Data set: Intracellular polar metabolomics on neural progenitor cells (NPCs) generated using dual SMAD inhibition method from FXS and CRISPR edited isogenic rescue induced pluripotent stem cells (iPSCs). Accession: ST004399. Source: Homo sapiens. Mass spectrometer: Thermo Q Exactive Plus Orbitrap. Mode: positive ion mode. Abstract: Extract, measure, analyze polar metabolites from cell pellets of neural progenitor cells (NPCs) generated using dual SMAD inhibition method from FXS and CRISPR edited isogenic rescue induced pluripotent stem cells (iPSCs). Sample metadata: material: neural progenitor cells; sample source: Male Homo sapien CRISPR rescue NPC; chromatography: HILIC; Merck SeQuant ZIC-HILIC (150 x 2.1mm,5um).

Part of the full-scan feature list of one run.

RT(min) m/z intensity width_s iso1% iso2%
3.37 236.091 7.7e4 10 - -
3.37 146.165 7.6e4 11 - -
3.37 205.064 7.5e4 17 - -
3.37 271.128 6.9e4 19 - -
3.37 145.063 6.7e4 21 - -
3.37 92.058 5.7e4 7 - -
3.40 300.201 7.5e5 103 - -
3.40 327.201 3.6e5 96 - -
3.40 222.043 1.9e5 14 - -
3.40 129.066 1.8e5 180 - -
3.40 349.183 1.5e5 84 - -
3.40 160.076 1.0e5 50 - -
3.40 550.628 7.4e4 14 - -
3.40 534.312 7.4e4 21 - -
3.40 148.087 6.3e4 11 - -
3.42 210.196 1.3e5 76 - -
3.42 437.235 9.2e4 10 - -
3.42 405.199 8.6e4 26 - -
3.42 237.123 7.3e4 23 - -
3.45 119.049 2.3e5 48 - -
3.45 363.141 1.3e5 53 - -
3.45 124.041 7.6e4 14 - -
3.45 141.139 6.9e4 10 - -
3.49 178.116 2.6e5 44 - -
3.49 136.056 1.2e5 10 - -
3.49 118.082 8.2e4 11 - -
3.52 451.193 1.1e5 16 - -
3.52 207.017 8.8e4 30 - -
3.52 282.119 8.4e4 14 - -
3.52 326.207 8.1e4 23 - -
3.52 511.215 6.6e4 10 - -
3.54 230.150 9.0e4 29 - -
3.54 177.139 8.7e4 36 - -
3.54 243.134 8.5e4 33 - -
3.54 177.102 8.3e4 43 - -
3.56 198.112 9.4e4 36 - -
3.56 174.076 9.0e4 6 - -
3.56 142.159 9.0e4 13 - -
3.56 435.165 7.0e4 13 - -
3.59 320.294 7.7e5 27 24 -
3.59 104.118 5.6e5 73 - -
3.59 101.108 7.7e4 24 - -
3.59 119.085 7.5e4 14 - -
3.61 139.050 6.9e5 26 - -
3.61 134.060 5.3e5 6 - -
3.61 187.144 4.8e5 6 - -
3.61 349.125 2.0e5 49 - -
3.61 454.213 1.6e5 80 - -
3.61 467.188 1.2e5 71 - -
3.61 137.107 9.2e4 11 - -
3.61 163.098 9.1e4 26 - -
3.61 156.102 9.1e4 10 - -
3.61 393.209 8.1e4 26 - -
3.61 135.092 7.4e4 20 - -
3.61 250.118 7.1e4 11 - -
3.64 279.093 1.4e5 154 - -
3.64 304.290 6.0e4 9 - -
3.66 134.081 2.4e5 60 - -
3.66 268.123 1.4e5 66 - -
3.66 203.139 1.4e5 49 - -
3.66 207.076 9.1e4 13 - -
3.68 170.072 1.9e5 9 - -
3.68 182.165 6.5e4 10 - -
3.71 157.170 5.1e5 31 - -
3.71 270.154 1.1e5 47 - -
3.71 200.237 8.5e4 9 - -
3.71 255.155 7.7e4 29 - -
3.71 168.102 7.5e4 41 - -
3.71 135.055 7.3e4 19 - -
3.71 227.139 6.6e4 17 - -
3.71 82.066 5.7e4 11 - -
3.73 335.110 2.2e5 93 - -
3.73 140.071 2.0e5 26 - -
3.73 324.130 1.4e5 114 - -
3.73 227.085 1.1e5 16 - -
3.73 319.136 1.1e5 11 - -
3.73 219.123 9.6e4 19 - -
3.73 236.092 7.9e4 7 - -
3.73 174.076 7.6e4 13 - -
3.73 311.170 7.0e4 7 - -
3.76 146.027 3.5e5 21 - -
3.76 229.154 1.6e5 33 - -
3.76 410.186 1.6e5 61 - -
3.76 136.067 1.5e5 31 - -
3.76 118.091 1.2e5 17 - -
3.76 108.081 1.1e5 14 - -
3.76 106.065 1.0e5 11 - -
3.76 127.050 8.4e4 20 - -
3.76 72.045 6.9e4 11 - -
3.78 171.077 1.5e5 34 - -
3.78 244.154 1.0e5 21 - -
3.78 219.080 1.0e5 21 - -
3.78 405.199 9.8e4 24 - -
3.78 189.113 7.9e4 31 - -
3.78 220.108 7.8e4 20 - -
3.80 240.152 1.6e5 91 - -
3.80 135.063 1.3e5 11 - -
3.80 222.112 1.0e5 20 - -
3.80 383.217 1.0e5 37 - -
3.80 195.076 7.7e4 17 - -
3.83 119.086 9.1e4 6 - -
3.83 147.055 7.8e4 30 - -
3.83 223.154 7.7e4 21 - -
3.85 131.086 2.6e5 178 - -
3.85 136.076 1.2e5 67 - -
3.85 200.184 1.0e5 91 - -
3.85 146.165 1.0e5 58 - -
3.85 177.066 8.9e4 16 - -
3.85 214.107 8.2e4 29 - -
3.87 284.170 2.1e5 97 - -
3.87 224.092 1.2e5 34 - -
3.87 142.159 9.5e4 10 - -
3.87 263.081 7.7e4 74 - -
3.87 119.035 7.3e4 26 - -
3.87 160.043 6.9e4 19 - -
3.87 141.122 6.4e4 20 - -
3.87 226.107 6.3e4 11 - -
3.90 151.061 1.3e5 71 - -
3.90 428.275 8.3e4 16 - -
3.90 190.086 8.1e4 14 - -
3.92 226.118 1.6e5 34 - -
3.92 233.151 1.0e5 26 - -
3.92 630.618 8.7e4 14 - -
3.92 131.082 7.7e4 33 - -
3.92 287.123 5.9e4 10 - -
3.95 91.055 3.5e5 11 - -
3.95 209.102 2.2e5 36 - -
3.95 150.103 9.4e4 33 - -
3.95 149.082 9.0e4 9 - -
3.95 606.369 6.6e4 9 - -
3.97 247.144 5.1e5 19 21 -
3.97 122.060 1.2e5 70 - -
3.97 164.057 1.1e5 46 - -
3.97 118.090 9.5e4 29 - -
3.97 220.040 8.4e4 11 - -
3.99 188.071 1.8e5 19 - -
3.99 140.070 1.8e5 6 - -
3.99 126.091 8.4e4 11 - -
3.99 289.126 8.2e4 6 - -
3.99 365.207 7.9e4 23 - -
3.99 154.072 7.4e4 14 - -
4.02 253.118 8.0e4 30 - -
4.04 233.078 2.0e5 70 - -
4.04 85.029 1.4e5 24 - -
4.04 131.162 1.3e5 170 - -
4.04 281.116 1.2e5 23 - -
4.04 172.043 8.7e4 29 - -
4.04 222.076 8.2e4 37 - -
4.04 196.126 8.1e4 20 - -
4.04 339.373 8.0e4 34 - -
4.06 277.104 7.5e5 74 - -
4.06 256.175 1.7e5 90 - -
4.06 87.100 1.3e5 74 - -
4.06 275.089 1.2e5 64 - -
4.06 363.141 1.1e5 41 - -
4.06 608.385 7.1e4 7 - -
4.09 128.954 1.4e5 73 - -
4.09 322.134 1.1e5 33 - -
4.09 269.160 1.1e5 27 - -
4.09 430.264 9.4e4 16 - -
4.09 254.102 8.2e4 37 - -
4.11 169.072 1.9e5 56 - -
4.11 178.133 1.1e5 6 - -
4.11 228.134 8.0e4 27 - -
4.11 119.084 7.7e4 24 - -
4.11 266.123 7.1e4 21 - -
4.14 127.087 5.8e5 107 - -
4.14 435.165 1.2e5 31 - -
4.14 247.058 1.2e5 81 - -
4.14 118.091 1.1e5 13 - -
4.14 214.107 1.0e5 26 - -
4.14 371.227 8.0e4 14 - -
4.14 193.155 7.4e4 10 - -
4.14 477.310 7.4e4 14 - -
4.16 140.070 2.1e5 11 - -
4.16 176.118 1.1e5 16 - -
4.16 135.092 1.1e5 10 - -
4.16 152.082 1.0e5 21 - -
4.16 132.121 1.0e5 54 - -
4.16 192.138 8.8e4 9 - -
4.16 115.050 8.1e4 21 - -
4.16 121.076 7.4e4 21 - -
4.16 167.101 6.4e4 13 - -
4.16 227.139 6.3e4 20 - -
4.18 136.056 1.3e5 37 - -
4.18 228.123 8.1e4 27 - -
4.18 207.076 7.9e4 19 - -
4.18 384.222 7.1e4 14 - -
4.21 74.061 4.3e5 182 - -
4.21 203.103 1.5e5 64 - -
4.21 230.150 1.3e5 29 - -
4.21 191.048 1.2e5 21 - -
4.21 164.118 1.2e5 54 - -
4.21 124.041 9.4e4 16 - -
4.21 313.176 8.7e4 33 - -
4.23 141.102 7.6e5 110 - -
4.23 142.097 1.6e5 73 - -
4.23 175.097 1.2e5 46 - -
4.23 219.134 1.2e5 105 - -
4.23 178.114 7.9e4 13 - -
4.23 150.091 7.5e4 29 - -
4.23 175.108 7.3e4 11 - -
4.23 249.123 5.6e4 16 - -
4.25 108.081 1.1e5 37 - -
4.25 237.123 9.3e4 26 - -
4.28 222.116 6.4e5 20 21 -
4.28 189.123 2.8e5 44 - -
4.28 217.104 2.1e5 14 - -
4.28 168.149 1.0e5 30 - -
4.28 129.139 8.7e4 11 - -
4.28 148.043 7.6e4 20 - -
4.30 88.022 8.3e5 14 - -
4.30 112.040 1.4e5 101 - -
4.30 119.035 1.0e5 80 - -
4.30 192.113 1.0e5 37 - -
4.30 259.129 9.7e4 98 - -
4.30 197.128 9.6e4 40 - -
4.30 244.097 8.3e4 21 - -
4.30 245.149 8.3e4 21 - -
4.30 174.076 6.9e4 11 - -
4.33 141.102 7.6e5 11 - -
4.33 213.160 8.7e4 17 - -
4.33 170.096 7.6e4 14 - -
4.33 284.196 7.5e4 14 - -
4.33 650.394 7.2e4 16 - -
4.35 220.148 1.9e5 9 - -
4.35 212.103 1.5e5 24 - -
4.35 319.115 1.3e5 98 - -
4.35 251.069 1.1e5 16 - -
4.35 208.108 9.8e4 39 - -
4.37 264.081 2.4e5 27 - -
4.37 320.077 1.2e5 21 - -
4.37 257.149 1.1e5 77 - -
4.40 126.066 5.2e5 18 - -
4.40 220.135 2.1e5 21 - -
4.40 136.056 1.4e5 24 - -
4.40 72.045 1.1e5 16 - -
4.40 243.097 1.1e5 20 - -
4.40 278.247 1.1e5 56 - -
4.40 271.128 7.5e4 28 - -
4.42 261.130 3.4e5 81 - -
4.42 291.084 2.8e5 44 - -
4.42 220.083 2.7e5 14 - -
4.42 185.100 2.4e5 23 - -
4.42 220.139 2.3e5 16 - -
4.42 136.087 2.2e5 34 - -
4.42 379.136 2.0e5 103 - -
4.42 284.178 1.8e5 81 - -
4.42 254.160 1.8e5 71 - -
4.42 244.104 1.7e5 21 - -
4.42 242.113 1.6e5 17 - -
4.42 301.205 1.6e5 70 - -
4.42 160.062 1.5e5 61 - -
4.42 118.082 1.4e5 44 - -
4.42 238.118 1.1e5 58 - -
4.42 252.048 1.1e5 23 - -
4.42 141.122 1.0e5 9 - -
4.42 200.237 1.0e5 37 - -
4.42 119.118 1.0e5 23 - -
4.42 119.085 9.1e4 18 - -
4.42 158.040 8.9e4 20 - -
4.44 143.154 3.3e5 31 - -
4.44 461.196 3.0e5 14 33 -
4.44 162.103 2.8e5 30 - -
4.44 134.118 2.4e5 18 - -
4.44 178.072 1.8e5 140 - -
4.44 136.056 1.7e5 23 - -
4.44 180.113 1.3e5 76 - -
4.44 477.175 1.2e5 11 - -
4.44 178.133 1.2e5 34 - -
4.44 266.123 1.2e5 11 - -
4.44 158.117 1.0e5 17 - -
4.44 268.080 8.9e4 36 - -
4.44 178.097 8.5e4 20 - -
4.44 206.129 7.8e4 21 - -
4.47 461.211 3.7e5 18 - -
4.47 172.116 3.3e5 159 - -
4.47 267.077 2.1e5 17 - -
4.47 156.102 2.0e5 27 - -
4.47 483.193 1.7e5 13 - -
4.47 176.038 1.4e5 26 - -
4.47 217.118 1.3e5 113 - -
4.47 248.170 9.1e4 41 - -
4.47 202.098 8.5e4 23 - -
4.49 221.115 5.9e5 21 - -
4.49 324.091 3.5e5 18 - -
4.49 160.097 2.9e5 30 - -
4.49 116.034 2.6e5 21 - -
4.49 136.067 2.3e5 38 - -
4.49 98.023 2.3e5 21 - -
4.49 227.085 1.8e5 18 - -
4.49 158.096 1.8e5 110 - -
4.49 298.095 1.8e5 26 - -
4.49 365.207 9.3e4 20 - -
4.49 236.103 8.3e4 10 - -
4.52 174.112 2.8e5 24 - -
4.52 145.097 2.1e5 87 - -
4.52 159.076 1.8e5 177 - -
4.52 190.097 1.5e5 76 - -
4.52 284.206 1.2e5 86 - -
4.52 217.097 7.8e4 13 - -
4.54 111.056 2.8e5 157 - -
4.54 369.149 1.6e5 21 - -
4.54 136.066 1.6e5 36 - -
4.54 170.129 1.5e5 123 - -
4.54 283.113 1.4e5 24 - -
4.54 154.050 1.1e5 61 - -
4.56 138.066 2.6e5 124 - -
4.56 164.092 2.0e5 75 - -
4.56 72.045 1.5e5 24 - -
4.56 91.095 9.0e4 10 - -
4.56 296.099 8.4e4 7 - -
4.59 291.049 3.0e5 19 - -
4.59 193.097 2.5e5 83 - -
4.59 116.107 1.8e5 56 - -
4.59 146.117 1.8e5 63 - -
4.59 185.128 1.6e5 63 - -
4.59 248.113 1.5e5 140 - -
4.59 368.425 1.1e5 87 - -
4.59 114.128 1.1e5 10 - -
4.59 195.076 1.1e5 20 - -
4.59 131.082 9.4e4 48 - -
4.59 238.107 7.7e4 13 - -
4.61 230.140 2.3e5 108 - -
4.61 208.097 1.6e5 66 - -
4.61 204.113 1.4e5 17 - -
4.61 159.028 1.2e5 17 - -
4.61 216.087 1.2e5 96 - -
4.61 184.108 1.0e5 67 - -
4.61 182.085 7.3e4 11 - -
4.61 112.095 7.2e4 13 - -
4.63 258.169 1.7e5 14 - -
4.63 175.144 1.5e5 23 - -
4.63 210.133 1.3e5 28 - -
4.63 177.066 1.0e5 36 - -
4.63 313.176 1.0e5 9 - -
4.63 253.118 9.0e4 21 - -
4.63 150.102 8.9e4 13 - -
4.63 202.126 8.8e4 14 - -
4.63 142.159 6.0e4 10 - -
4.66 275.075 6.5e5 21 - -
4.66 140.070 2.8e5 30 - -
4.66 220.097 2.0e5 24 - -
4.66 94.066 1.9e5 63 - -
4.66 326.145 1.6e5 17 - -
4.68 214.064 2.2e5 20 - -
4.68 138.055 1.9e5 178 - -
4.68 287.123 7.1e4 20 - -
4.71 112.087 6.4e5 142 - -
4.71 215.139 3.9e5 33 - -
4.71 166.072 1.9e5 21 - -
4.71 214.099 1.2e5 56 - -
4.73 223.107 3.2e5 33 - -
4.73 173.092 1.7e5 177 - -
4.73 239.102 1.7e5 10 - -
4.73 241.118 1.5e5 50 - -
4.73 240.142 7.4e4 26 - -
4.75 143.081 3.6e5 185 - -
4.75 215.102 2.8e5 182 - -
4.75 85.076 2.6e5 118 - -
4.75 231.134 2.3e5 101 - -
4.75 153.066 1.9e5 158 - -
4.75 182.129 1.9e5 105 - -
4.75 125.082 1.7e5 90 - -
4.75 164.118 1.6e5 31 - -
4.75 279.159 1.1e5 135 - -
4.75 435.165 9.5e4 19 - -
4.75 128.082 9.5e4 38 - -
4.78 241.154 7.1e5 23 - -
4.78 180.138 6.0e5 51 - -
4.78 195.113 2.8e5 90 - -
4.78 156.065 2.7e5 36 - -
4.78 179.118 2.3e5 37 - -
4.78 232.040 2.2e5 30 - -
4.78 140.082 1.8e5 107 - -
4.78 133.097 1.8e5 93 - -
4.78 158.117 1.6e5 23 - -
4.78 118.091 1.5e5 28 - -
4.78 136.022 1.4e5 53 - -
4.78 174.076 1.2e5 33 - -
4.78 217.104 1.2e5 51 - -
4.78 284.196 1.1e5 56 - -
4.78 190.050 8.9e4 10 - -
4.78 209.128 8.5e4 47 - -
4.78 208.133 7.2e4 19 - -
4.80 118.065 6.0e5 16 - -
4.80 276.137 2.5e5 14 - -
4.80 107.049 1.8e5 13 - -
4.80 387.271 1.6e5 17 - -
4.80 235.107 1.1e5 23 - -
4.80 176.118 9.0e4 13 - -
4.82 144.081 3.5e5 13 - -
4.82 149.060 2.9e5 13 - -
4.82 210.050 2.7e5 16 - -
4.82 190.086 2.6e5 13 - -
4.82 131.049 2.3e5 13 - -
4.82 105.070 1.3e5 13 - -
4.82 174.128 1.2e5 81 - -
4.82 164.082 8.6e4 27 - -
4.82 164.056 8.3e4 26 - -
